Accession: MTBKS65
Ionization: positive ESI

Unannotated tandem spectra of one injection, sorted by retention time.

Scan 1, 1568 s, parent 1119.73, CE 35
mz <- c(1073.88, 1011.02, 983.68, 983.03, 957.06, 749.42, 623.77)
intensity <- c(100, 73, 30, 63, 18, 24, 65)

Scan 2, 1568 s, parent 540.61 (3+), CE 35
mz <- c(558.70, 530.71, 529.77, 523.35, 522.37, 517.85, 516.19, 512.31, 507.35, 497.32, 491.31, 486.97, 475.18, 394.23, 379.06, 360.00, 305.09, 285.01)
intensity <- c(7, 17, 7, 12, 100, 25, 14, 33, 20, 50, 49, 60, 12, 15, 11, 13, 12, 15)

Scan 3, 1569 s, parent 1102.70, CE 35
mz <- c(1084.63, 1044.32, 989.61, 971.46, 893.40, 892.56, 891.86, 860.48, 666.34, 665.27, 648.39, 647.33, 608.34, 607.24, 487.33, 486.24, 485.25, 339.32)
intensity <- c(58, 36, 5, 8, 8, 14, 9, 5, 100, 92, 35, 24, 7, 8, 7, 24, 16, 7)

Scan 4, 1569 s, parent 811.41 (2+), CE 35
mz <- c(1222.42, 1221.56, 1165.62, 1164.54, 1066.50, 1065.48, 802.10, 793.61, 788.95, 788.15, 736.98, 736.36, 728.11, 722.61, 680.47, 679.81, 667.10, 666.08)
intensity <- c(7, 10, 16, 21, 6, 9, 5, 19, 10, 23, 100, 72, 7, 22, 48, 33, 5, 21)

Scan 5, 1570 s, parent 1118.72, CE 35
mz <- c(1099.77, 919.81, 882.03, 750.23, 737.25, 730.59, 687.14, 667.90, 606.23, 537.36, 527.55)
intensity <- c(22, 91, 42, 66, 46, 16, 100, 30, 28, 20, 76)

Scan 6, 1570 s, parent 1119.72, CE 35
mz <- c(1101.40, 1091.71, 1091.03, 1084.95, 1039.58, 1006.45, 918.03, 895.09, 750.18)
intensity <- c(16, 100, 11, 52, 92, 43, 70, 17, 9)

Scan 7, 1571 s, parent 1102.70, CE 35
mz <- c(1084.53, 1083.57, 1044.42, 1043.40, 989.40, 971.61, 893.41, 892.40, 834.27, 666.28, 665.26, 648.39, 647.31, 608.31, 607.25, 486.34, 485.32, 372.30)
intensity <- c(37, 12, 26, 8, 5, 7, 10, 10, 5, 82, 100, 29, 41, 7, 15, 14, 25, 5)

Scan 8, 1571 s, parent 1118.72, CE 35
mz <- c(1105.07, 1102.61, 1101.67, 1074.62, 919.29, 750.10, 749.12, 716.56)
intensity <- c(100, 100, 52, 66, 88, 83, 35, 76)

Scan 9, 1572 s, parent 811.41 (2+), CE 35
mz <- c(1222.58, 1221.58, 1165.56, 1164.57, 1066.48, 1065.47, 794.01, 793.21, 788.66, 788.00, 737.45, 736.66, 728.14, 722.69, 680.49, 679.79, 666.50, 665.80)
intensity <- c(7, 6, 13, 12, 5, 6, 5, 6, 13, 12, 22, 100, 7, 12, 43, 21, 9, 6)

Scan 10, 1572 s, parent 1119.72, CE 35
mz <- c(1105.13, 1101.50, 1092.73, 967.82, 900.00, 873.09, 837.55, 792.80, 759.73, 556.32, 488.45, 435.34)
intensity <- c(26, 29, 36, 25, 69, 100, 36, 25, 49, 55, 60, 32)

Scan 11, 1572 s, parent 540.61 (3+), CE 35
mz <- c(736.44, 735.81, 540.81, 523.39, 522.63, 521.89, 509.45, 493.33, 489.24, 476.08, 419.01, 394.89, 389.25, 370.37, 356.72, 310.20, 301.63, 273.24)
intensity <- c(100, 57, 18, 19, 45, 12, 11, 7, 25, 62, 25, 7, 48, 10, 34, 9, 11, 10)

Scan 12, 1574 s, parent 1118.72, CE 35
mz <- c(1101.12, 1069.28, 1035.08, 885.05, 877.04, 867.66, 795.70, 751.37, 749.37, 624.86, 402.33)
intensity <- c(52, 30, 17, 48, 39, 100, 45, 35, 21, 54, 82)

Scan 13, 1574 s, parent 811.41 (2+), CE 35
mz <- c(1222.60, 1166.68, 1165.53, 1164.55, 1066.52, 1065.49, 802.00, 793.10, 788.41, 737.56, 736.76, 728.15, 722.70, 680.96, 680.19, 666.94, 666.22)
intensity <- c(7, 5, 16, 10, 7, 5, 7, 6, 23, 34, 100, 6, 14, 14, 48, 5, 10)

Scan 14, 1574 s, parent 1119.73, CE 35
mz <- c(1101.79, 999.33, 929.18, 665.51)
intensity <- c(15, 100, 80, 38)

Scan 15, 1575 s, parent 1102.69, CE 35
mz <- c(1084.49, 1083.64, 1074.53, 1044.49, 1043.63, 971.35, 892.43, 666.23, 665.26, 648.45, 647.26, 608.24, 607.29, 504.31, 487.17, 486.25, 485.30, 339.19)
intensity <- c(39, 19, 6, 16, 18, 5, 12, 71, 100, 22, 31, 6, 10, 7, 8, 19, 33, 7)

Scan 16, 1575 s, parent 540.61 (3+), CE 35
mz <- c(904.47, 878.33, 738.16, 736.30, 522.37, 512.26, 509.70, 483.14, 471.78, 444.22, 423.38, 419.42, 400.08, 378.24, 377.14, 319.73, 305.43, 254.39)
intensity <- c(7, 7, 8, 100, 27, 15, 14, 18, 7, 8, 13, 10, 7, 9, 8, 30, 7, 9)

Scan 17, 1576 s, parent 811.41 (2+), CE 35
mz <- c(1222.57, 1221.59, 1166.67, 1165.64, 1164.58, 1066.52, 1065.44, 794.04, 793.22, 788.20, 737.02, 736.37, 727.76, 723.55, 722.69, 680.52, 679.80, 666.17)
intensity <- c(7, 8, 5, 15, 18, 7, 8, 7, 9, 21, 100, 51, 6, 6, 14, 45, 28, 18)

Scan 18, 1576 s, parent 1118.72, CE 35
mz <- c(1090.00, 1080.48, 582.60)
intensity <- c(87, 100, 61)

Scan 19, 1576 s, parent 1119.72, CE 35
mz <- c(1106.86, 1071.82, 1059.27, 1055.28, 834.03, 824.50, 821.11, 785.49, 628.40, 569.47, 437.28)
intensity <- c(69, 65, 53, 40, 52, 12, 15, 91, 19, 100, 55)

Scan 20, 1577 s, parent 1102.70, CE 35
mz <- c(1084.59, 1083.60, 1044.43, 1043.38, 971.49, 970.71, 893.34, 892.33, 891.23, 666.26, 665.26, 648.27, 647.26, 608.36, 607.36, 486.19, 485.26, 339.24)
intensity <- c(41, 16, 19, 10, 7, 5, 7, 11, 4, 59, 100, 23, 28, 8, 10, 20, 28, 7)

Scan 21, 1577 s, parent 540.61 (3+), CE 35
mz <- c(625.35, 573.18, 525.36, 523.21, 522.02, 512.87, 504.16, 496.76, 493.88, 484.28, 470.27, 387.10, 378.10, 362.42, 360.66, 312.40, 242.16, 167.07)
intensity <- c(55, 100, 62, 69, 36, 68, 92, 88, 43, 49, 34, 44, 60, 36, 61, 56, 62, 61)

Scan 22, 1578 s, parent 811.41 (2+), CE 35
mz <- c(1222.59, 1221.58, 1166.59, 1165.57, 1164.60, 1066.52, 1065.47, 801.70, 793.51, 788.92, 788.21, 737.47, 736.71, 722.63, 680.44, 679.77, 666.83, 666.03)
intensity <- c(8, 5, 4, 15, 11, 6, 5, 5, 10, 7, 11, 30, 100, 13, 50, 18, 6, 9)

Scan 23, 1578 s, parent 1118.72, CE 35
mz <- c(1100.80, 1088.39, 1046.91, 956.27, 794.65, 749.99, 626.46, 597.38, 553.72)
intensity <- c(33, 100, 96, 32, 33, 31, 17, 90, 87)

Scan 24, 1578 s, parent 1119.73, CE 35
mz <- c(1104.29, 1103.44, 1101.22, 1078.16, 1048.49, 1010.73, 852.39, 834.39, 784.49, 750.56, 619.12, 605.41)
intensity <- c(10, 45, 23, 20, 5, 100, 20, 4, 30, 10, 9, 4)

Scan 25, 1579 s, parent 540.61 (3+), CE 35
mz <- c(736.33, 523.46, 522.79, 521.16, 509.76, 494.29, 489.23, 482.48, 481.75, 476.99, 474.87, 436.47, 412.62, 409.12, 399.34, 382.97, 316.22, 297.34)
intensity <- c(100, 43, 29, 10, 33, 14, 8, 6, 18, 19, 16, 6, 6, 11, 6, 12, 16, 5)

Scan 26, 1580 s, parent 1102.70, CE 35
mz <- c(1084.46, 1083.42, 1044.56, 1043.52, 971.67, 892.48, 666.27, 665.28, 648.27, 647.18, 608.25, 607.18, 514.27, 504.24, 486.28, 485.33, 391.33, 339.21)
intensity <- c(41, 12, 18, 18, 8, 14, 69, 100, 24, 24, 6, 10, 6, 6, 21, 28, 6, 8)

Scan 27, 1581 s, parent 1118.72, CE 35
mz <- c(1088.59, 1005.38, 667.51, 649.59, 311.32)
intensity <- c(100, 77, 12, 9, 10)

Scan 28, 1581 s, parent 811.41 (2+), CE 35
mz <- c(1222.54, 1221.57, 1166.56, 1165.56, 1164.73, 1065.46, 801.78, 794.18, 793.17, 788.18, 737.00, 736.33, 727.96, 723.60, 722.74, 681.00, 680.17, 666.15)
intensity <- c(6, 6, 5, 15, 14, 6, 5, 8, 8, 21, 100, 36, 6, 5, 20, 15, 56, 12)

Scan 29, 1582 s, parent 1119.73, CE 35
mz <- c(1077.03, 1070.22, 1061.58, 942.36, 877.62, 833.79, 695.59, 655.08, 627.51)
intensity <- c(47, 86, 66, 35, 79, 74, 47, 100, 93)

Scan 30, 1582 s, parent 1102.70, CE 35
mz <- c(1084.59, 1083.72, 1044.43, 1043.33, 971.52, 893.38, 892.35, 891.44, 666.31, 665.26, 648.29, 647.23, 608.37, 607.19, 504.25, 486.32, 485.27, 339.29)
intensity <- c(51, 20, 25, 10, 10, 14, 11, 6, 100, 100, 36, 36, 9, 13, 6, 21, 23, 9)

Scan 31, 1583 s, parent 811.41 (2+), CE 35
mz <- c(1222.54, 1166.52, 1165.60, 1164.66, 1066.44, 1065.49, 995.48, 793.59, 789.16, 788.35, 737.46, 736.74, 727.82, 722.82, 681.02, 680.19, 667.02, 666.21)
intensity <- c(8, 8, 15, 8, 8, 5, 4, 10, 11, 22, 36, 100, 5, 9, 15, 52, 5, 12)

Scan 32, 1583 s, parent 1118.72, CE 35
mz <- c(1096.08, 1090.32, 1082.54, 1074.68, 1060.67, 1054.14, 1004.27, 897.64, 894.34, 750.53, 748.99, 681.49)
intensity <- c(19, 32, 22, 10, 61, 27, 48, 100, 20, 26, 15, 37)

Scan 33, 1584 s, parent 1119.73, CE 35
mz <- c(1091.71, 1075.61, 1046.74, 877.38, 760.97, 751.98, 648.15, 556.80, 523.80)
intensity <- c(27, 77, 52, 14, 24, 14, 16, 100, 65)

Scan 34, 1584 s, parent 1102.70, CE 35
mz <- c(1084.59, 1083.77, 1044.49, 1043.43, 989.41, 892.47, 891.57, 666.35, 665.27, 648.27, 647.25, 608.42, 607.20, 536.27, 487.27, 486.26, 485.31, 339.12)
intensity <- c(44, 17, 24, 10, 7, 13, 8, 91, 100, 20, 35, 6, 9, 6, 6, 22, 21, 6)

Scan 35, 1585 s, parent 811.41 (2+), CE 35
mz <- c(1222.65, 1221.57, 1165.55, 1164.54, 1066.55, 1065.50, 994.42, 801.82, 793.73, 788.93, 788.18, 737.92, 737.03, 736.32, 722.70, 680.49, 679.80, 666.18)
intensity <- c(7, 10, 17, 18, 7, 9, 5, 6, 14, 6, 31, 7, 100, 72, 15, 42, 31, 20)

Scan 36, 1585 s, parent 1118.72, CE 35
mz <- c(899.13, 894.44, 749.13, 746.68)
intensity <- c(84, 45, 100, 63)

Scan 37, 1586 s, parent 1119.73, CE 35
mz <- c(1101.80, 1061.03, 1059.80, 1028.40, 1027.79, 1022.51, 877.46, 834.64, 785.89, 784.49, 749.11, 736.41, 668.76, 626.18, 597.32, 556.94, 553.05)
intensity <- c(22, 41, 61, 10, 100, 22, 20, 10, 12, 26, 4, 5, 8, 13, 5, 17, 17)

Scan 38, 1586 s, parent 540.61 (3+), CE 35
mz <- c(1221.32, 736.11, 679.79, 647.86, 523.25, 522.14, 511.53, 493.89, 482.80, 458.94, 448.27, 441.14, 440.09, 430.55, 415.25, 413.96, 407.20, 326.99)
intensity <- c(37, 78, 29, 61, 66, 34, 21, 43, 100, 5, 15, 47, 89, 62, 6, 35, 17, 11)

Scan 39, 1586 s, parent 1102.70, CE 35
mz <- c(1084.52, 1083.47, 1044.56, 1043.64, 989.55, 971.32, 892.38, 891.48, 666.30, 665.29, 648.31, 647.27, 608.31, 607.30, 504.30, 486.30, 485.34, 339.24)
intensity <- c(35, 17, 16, 15, 8, 7, 13, 5, 66, 100, 21, 32, 8, 13, 7, 18, 24, 6)

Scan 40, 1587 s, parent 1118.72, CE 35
mz <- c(1090.42, 1067.56, 1026.44, 989.54, 956.77, 947.76, 935.18, 894.33, 821.44, 588.72)
intensity <- c(39, 24, 50, 83, 44, 19, 11, 61, 100, 90)

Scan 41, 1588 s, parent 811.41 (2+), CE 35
mz <- c(1221.61, 1166.55, 1165.55, 1164.48, 1066.58, 1065.54, 801.80, 794.01, 793.25, 789.00, 788.25, 737.02, 736.28, 723.48, 722.70, 680.56, 679.86, 666.51)
intensity <- c(6, 6, 16, 12, 7, 5, 5, 5, 7, 8, 16, 100, 28, 6, 13, 44, 26, 12)

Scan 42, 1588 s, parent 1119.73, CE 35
mz <- c(1101.19, 1086.51, 1076.84, 1074.96, 990.53, 877.32, 811.11, 794.53, 752.62, 751.67, 699.18, 691.50, 633.60, 623.64, 599.53)
intensity <- c(24, 82, 67, 79, 12, 41, 44, 8, 17, 24, 35, 40, 58, 100, 19)

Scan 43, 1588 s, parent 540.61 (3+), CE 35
mz <- c(745.41, 736.20, 532.31, 527.13, 525.23, 523.10, 522.04, 508.08, 498.16, 488.20, 436.13, 412.86, 407.96, 377.73, 367.27, 322.13, 311.94, 208.47)
intensity <- c(43, 100, 27, 41, 20, 36, 13, 5, 10, 20, 12, 30, 16, 15, 6, 9, 7, 8)

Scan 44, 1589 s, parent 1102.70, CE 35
mz <- c(1084.60, 1083.94, 1044.52, 971.38, 893.47, 892.40, 891.52, 666.25, 665.29, 648.21, 647.24, 632.33, 608.37, 607.48, 487.26, 486.29, 485.28, 339.26)
intensity <- c(43, 13, 26, 6, 8, 10, 6, 100, 70, 30, 21, 6, 12, 7, 7, 26, 18, 5)

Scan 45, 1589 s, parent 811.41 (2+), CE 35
mz <- c(1222.54, 1166.57, 1165.58, 1164.50, 1066.57, 1065.46, 801.75, 794.05, 793.26, 788.44, 737.50, 736.71, 727.81, 722.80, 680.46, 679.76, 666.56, 665.75)
intensity <- c(7, 5, 18, 11, 6, 6, 6, 11, 8, 19, 27, 100, 6, 10, 43, 15, 12, 5)

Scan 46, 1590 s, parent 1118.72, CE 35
mz <- c(1100.00, 1077.80, 975.11, 627.70, 355.34)
intensity <- c(62, 44, 100, 20, 35)

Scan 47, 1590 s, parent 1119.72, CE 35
mz <- c(1101.28, 1060.08, 1021.35, 1014.44, 995.66, 991.48, 937.08, 907.49, 788.46, 731.53, 705.47, 649.71, 589.54, 374.06)
intensity <- c(73, 11, 100, 84, 20, 79, 100, 14, 23, 46, 55, 13, 84, 32)

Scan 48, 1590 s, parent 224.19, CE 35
mz <- c(210.04, 208.06, 207.07, 183.03)
intensity <- c(6, 88, 100, 7)

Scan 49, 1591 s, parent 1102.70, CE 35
mz <- c(1084.63, 1083.60, 1044.37, 1043.39, 971.55, 893.33, 892.33, 891.41, 874.22, 666.22, 665.24, 648.29, 647.29, 608.29, 607.32, 486.21, 485.29, 339.11)
intensity <- c(32, 17, 16, 10, 5, 5, 11, 5, 4, 56, 100, 17, 25, 8, 9, 12, 26, 6)

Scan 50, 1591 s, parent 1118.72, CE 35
mz <- c(1100.13, 1091.55, 1061.43, 1053.48, 971.44, 937.04, 867.13, 843.79, 834.05, 751.01, 417.19)
intensity <- c(44, 10, 15, 4, 18, 13, 100, 7, 28, 13, 16)

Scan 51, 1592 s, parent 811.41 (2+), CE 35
mz <- c(1222.57, 1166.50, 1165.49, 1164.56, 1066.49, 1065.44, 793.98, 793.19, 789.09, 788.22, 737.51, 736.76, 722.71, 680.49, 679.78, 666.14)
intensity <- c(7, 5, 13, 11, 6, 5, 8, 6, 4, 18, 20, 100, 13, 47, 13, 9)

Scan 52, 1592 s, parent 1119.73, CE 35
mz <- c(1091.59, 1067.81, 1002.43, 930.61, 926.76, 917.37, 834.42, 798.88, 786.94, 752.28, 750.66, 727.05, 721.41, 527.08, 502.15)
intensity <- c(19, 25, 28, 14, 45, 37, 86, 74, 42, 23, 56, 56, 81, 19, 100)

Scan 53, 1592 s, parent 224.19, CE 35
mz <- c(210.09, 208.05, 207.05, 182.87)
intensity <- c(5, 100, 34, 11)

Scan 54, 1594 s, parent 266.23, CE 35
mz <- c(250.97, 250.03, 249.06, 248.15, 239.00, 238.01, 223.11, 202.04, 174.18, 166.98, 166.12)
intensity <- c(11, 13, 15, 4, 4, 100, 5, 49, 5, 9, 8)

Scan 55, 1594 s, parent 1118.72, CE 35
mz <- c(1101.34, 1100.61, 1031.57, 951.49, 928.29, 921.40, 893.81, 863.68, 793.57, 625.35, 516.41)
intensity <- c(43, 22, 55, 12, 13, 19, 50, 60, 45, 100, 34)

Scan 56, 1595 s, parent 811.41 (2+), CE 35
mz <- c(1222.50, 1221.43, 1165.59, 1164.59, 1066.41, 1065.42, 801.66, 793.45, 788.98, 788.16, 737.55, 736.63, 727.76, 722.65, 680.94, 680.09, 666.15)
intensity <- c(5, 5, 11, 13, 5, 7, 5, 10, 6, 18, 21, 100, 5, 10, 9, 46, 10)

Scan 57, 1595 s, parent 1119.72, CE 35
mz <- c(1091.76, 1090.30, 1061.79, 1051.35, 1024.17, 971.62, 921.40, 841.56, 729.10, 683.40, 668.15, 609.48, 589.70)
intensity <- c(20, 60, 41, 100, 18, 8, 37, 76, 28, 23, 21, 30, 13)

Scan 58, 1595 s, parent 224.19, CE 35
mz <- c(209.93, 208.14, 207.12, 183.06)
intensity <- c(12, 100, 34, 7)

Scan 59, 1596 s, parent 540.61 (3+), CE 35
mz <- c(812.21, 775.61, 749.68, 736.41, 530.52, 528.17, 527.02, 522.48, 512.44, 495.09, 474.97, 469.33, 445.73, 423.23, 414.15, 408.47, 301.35, 206.41)
intensity <- c(47, 66, 39, 70, 41, 76, 55, 30, 100, 31, 70, 35, 42, 30, 17, 55, 30, 28)

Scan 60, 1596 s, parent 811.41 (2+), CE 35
mz <- c(1222.52, 1221.50, 1166.62, 1165.53, 1164.54, 1066.49, 1065.47, 801.73, 793.19, 789.04, 788.14, 737.00, 736.32, 727.71, 722.73, 681.05, 680.16, 666.14)
intensity <- c(8, 10, 7, 17, 15, 7, 8, 7, 9, 9, 19, 100, 59, 5, 13, 16, 62, 15)
